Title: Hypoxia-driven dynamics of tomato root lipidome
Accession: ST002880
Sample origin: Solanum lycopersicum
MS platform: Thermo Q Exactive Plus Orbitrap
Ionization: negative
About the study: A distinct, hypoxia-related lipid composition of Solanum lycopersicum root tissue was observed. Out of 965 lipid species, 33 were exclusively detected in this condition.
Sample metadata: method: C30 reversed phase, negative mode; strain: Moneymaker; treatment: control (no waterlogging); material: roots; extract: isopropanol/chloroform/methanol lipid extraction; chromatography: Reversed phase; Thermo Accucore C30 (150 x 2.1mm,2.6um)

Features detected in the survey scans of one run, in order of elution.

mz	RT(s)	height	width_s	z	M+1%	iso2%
150.980	116	7.5e4	21	-	-	-
115.915	118	2.1e5	22	-	-	-
178.977	118	1.6e5	19	-	-	-
144.916	118	1.2e5	37	-	-	-
141.018	118	7.8e4	26	-	-	-
100.929	118	5.6e4	33	-	-	-
346.145	118	5.3e4	16	-	-	-
424.247	119	9.7e4	21	-	-	-
112.981	121	1.2e5	61	-	-	-
144.917	121	1.1e5	14	-	-	-
197.807	123	5.3e5	10	-	-	-
195.810	123	4.0e5	10	-	-	-
199.804	123	2.6e5	10	-	-	-
179.891	123	2.0e5	25	-	-	-
319.817	123	1.9e5	10	-	-	-
321.814	123	1.8e5	10	-	-	-
207.836	123	1.7e5	10	-	-	-
205.839	123	1.6e5	13	-	-	-
234.820	123	9.7e4	21	-	-	-
255.822	123	9.1e4	10	-	-	-
181.889	123	8.3e4	32	-	-	-
257.819	123	7.1e4	11	-	-	-
215.092	123	5.5e4	24	-	-	-
112.998	124	7.9e4	30	-	-	-
193.034	126	1.6e5	10	-	-	-
389.270	126	1.5e5	38	-	-	-
507.273	126	1.1e5	29	-	-	-
165.978	126	9.8e4	21	-	-	-
147.029	126	5.7e4	27	-	-	-
235.170	126	5.6e4	26	-	-	-
314.766	127	6.1e4	19	-	-	-
373.169	127	5.4e4	21	-	-	-
504.273	129	5.5e4	24	-	-	-
287.904	131	9.0e4	126	-	-	-
277.145	131	8.3e4	25	-	-	-
193.038	131	5.8e4	16	-	-	-
559.312	132	9.5e4	27	-	-	-
193.931	132	8.6e4	30	-	-	-
116.887	134	7.1e4	17	-	-	-
199.804	135	1.3e5	9	-	-	-
144.928	135	1.3e5	75	-	-	-
293.196	135	1.1e5	13	-	-	-
112.988	135	1.0e5	37	-	-	-
116.931	135	9.2e4	99	-	-	-
153.868	135	8.1e4	22	-	-	-
443.823	135	6.6e4	17	-	-	-
155.865	135	6.1e4	22	-	-	-
299.776	135	5.7e4	59	-	-	-
526.315	137	3.5e5	27	1	31	-
197.807	137	2.6e5	8	-	-	-
195.810	137	2.6e5	8	-	-	-
269.212	137	1.2e5	81	-	-	-
277.875	137	1.2e5	29	-	-	-
165.893	137	8.7e4	37	-	-	-
327.180	137	8.5e4	35	-	-	-
115.925	137	8.0e4	16	-	-	-
497.179	137	5.5e4	24	-	-	-
215.868	137	5.4e4	26	-	-	-
326.188	138	3.3e5	35	-	-	-
485.279	138	8.3e4	21	-	-	-
312.769	138	6.8e4	22	-	-	-
198.864	140	1.1e5	105	-	-	-
529.303	140	9.2e4	16	-	-	-
157.900	140	7.1e4	69	-	-	-
158.982	140	6.1e4	19	-	-	-
390.273	140	5.6e4	29	-	-	-
183.934	140	5.4e4	43	-	-	-
130.928	142	4.5e5	17	-	-	-
250.145	142	4.2e5	22	1	21	-
438.263	142	3.9e5	22	1	25	-
388.271	142	6.2e4	21	-	-	-
667.063	143	1.2e5	22	-	-	-
190.920	145	1.6e5	215	-	-	-
115.915	145	1.6e5	18	-	-	-
101.940	148	2.7e5	228	-	-	-
144.916	150	1.2e5	24	-	-	-
213.918	150	1.1e5	69	-	-	-
187.926	150	8.2e4	45	-	-	-
116.924	151	1.0e5	38	-	-	-
130.928	153	3.9e5	10	-	-	-
115.923	153	1.9e5	61	-	-	-
132.927	153	6.3e4	38	-	-	-
383.187	154	2.8e5	29	1	32	-
433.236	156	1.2e5	53	-	-	-
244.849	159	1.2e5	53	-	-	-
578.346	159	1.1e5	14	1	31	-
548.300	161	1.7e5	30	1	32	-
144.918	161	9.8e4	11	-	-	-
100.925	162	4.1e5	8	-	-	-
195.810	162	2.1e5	11	-	-	-
197.807	162	2.1e5	6	-	-	-
293.870	162	1.7e5	58	-	-	-
199.804	162	1.2e5	11	-	-	-
319.817	162	1.1e5	10	-	-	-
205.839	162	1.1e5	6	-	-	-
207.836	162	1.0e5	11	-	-	-
163.839	162	5.9e4	29	-	-	-
505.302	166	5.6e4	18	-	-	-
319.231	167	3.6e5	34	1	28	-
112.989	167	6.4e4	8	-	-	-
483.273	169	4.2e5	29	1	25	-
100.925	170	4.8e5	8	-	-	-
443.349	170	3.4e5	22	1	23	-
299.096	170	2.0e5	18	-	-	-
561.328	170	9.9e4	13	1	34	-
112.998	170	6.2e4	30	-	-	-
480.273	172	9.8e4	14	1	37	-
168.835	172	7.6e4	21	-	-	-
344.093	174	1.7e5	21	1	18	-
130.928	175	3.7e5	19	-	-	-
127.039	175	1.2e5	24	-	-	-
115.925	175	6.9e4	24	-	-	-
585.305	177	2.1e5	16	1	37	-
666.060	178	2.6e5	50	-	-	-
116.924	180	1.1e5	18	-	-	-
219.175	180	6.8e4	18	-	-	-
115.915	182	1.6e5	40	-	-	-
112.980	182	9.0e4	38	-	-	-
699.381	183	1.8e5	24	1	35	-
480.310	183	9.3e4	21	-	-	-
566.346	185	1.7e5	27	1	36	-
197.807	186	2.5e5	6	-	-	-
195.810	186	1.9e5	14	-	-	-
241.913	186	9.1e4	43	-	-	-
513.332	186	8.9e4	13	-	-	-
312.769	186	6.6e4	32	-	-	-
112.998	186	6.6e4	11	-	-	-
155.865	186	6.3e4	11	-	-	-
144.917	190	1.2e5	59	-	-	-
468.370	191	1.1e5	22	-	-	-
116.924	191	9.5e4	17	-	-	-
144.867	191	9.0e4	18	-	-	-
116.887	191	6.7e4	16	-	-	-
129.935	193	8.4e4	64	-	-	-
115.879	194	1.7e5	94	-	-	-
115.924	194	1.6e5	65	-	-	-
399.127	194	6.2e4	14	-	-	-
158.909	194	6.1e4	72	-	-	-
110.023	194	5.8e4	27	-	-	-
158.967	194	5.5e4	11	-	-	-
432.297	198	9.3e4	24	-	-	-
572.384	199	2.8e5	24	-	-	-
444.125	199	9.9e4	16	1	28	-
158.892	199	5.8e4	123	-	-	-
100.925	201	4.8e5	40	-	-	-
497.289	201	2.0e5	13	1	24	-
113.023	201	1.5e5	8	-	-	-
144.978	201	9.4e4	13	-	-	-
193.931	201	8.9e4	50	-	-	-
193.038	201	5.9e4	33	-	-	-
164.895	201	5.5e4	38	-	-	-
513.368	201	5.4e4	21	-	-	-
144.928	202	1.1e5	16	-	-	-
112.989	202	8.3e4	13	-	-	-
130.928	204	3.5e5	27	-	-	-
478.294	204	1.2e5	19	1	39	-
158.968	204	5.7e4	8	-	-	-
484.332	206	4.4e5	21	-	-	-
713.396	206	9.0e4	13	-	-	-
425.258	207	5.4e5	11	1	19	-
257.212	207	1.8e5	24	-	-	-
115.915	207	1.7e5	72	-	-	-
634.267	207	1.3e5	8	-	-	-
473.283	207	9.0e4	13	-	-	-
633.268	207	8.9e4	10	-	-	-
206.883	207	7.4e4	22	-	-	-
224.880	207	5.9e4	57	-	-	-
132.872	207	5.5e4	60	-	-	-
343.852	209	2.0e5	19	-	-	-
261.914	209	1.5e5	24	-	-	-
822.421	209	9.4e4	21	-	-	-
176.912	209	6.8e4	10	-	-	-
295.228	210	3.7e5	11	1	17	-
117.924	210	2.1e5	70	-	-	-
128.927	210	1.8e5	222	-	-	-
418.876	210	1.0e5	17	-	-	-
260.916	210	9.5e4	19	-	-	-
492.782	210	7.5e4	17	-	-	-
557.358	212	3.8e5	17	1	34	-
163.896	212	2.8e5	27	-	-	-
174.925	212	9.5e4	22	-	-	-
112.998	212	9.2e4	11	-	-	-
228.853	212	7.9e4	130	-	-	-
333.825	212	7.2e4	21	-	-	-
334.823	212	6.8e4	27	-	-	-
469.284	213	3.0e5	16	1	26	-
821.418	213	1.4e5	25	-	-	-
219.143	213	1.0e5	14	-	-	-
491.784	213	8.5e4	25	-	-	-
468.300	213	7.0e4	29	-	-	-
201.849	213	6.3e4	51	-	-	-
132.972	213	5.6e4	11	-	-	-
143.936	213	5.4e4	48	-	-	-
219.279	215	5.6e5	13	1	17	-
340.859	215	2.7e5	17	-	-	-
113.023	215	2.2e5	8	-	-	-
219.157	215	2.0e5	16	-	-	-
513.310	215	1.5e5	13	1	33	-
314.861	215	1.3e5	21	-	-	-
556.352	215	1.0e5	21	-	-	-
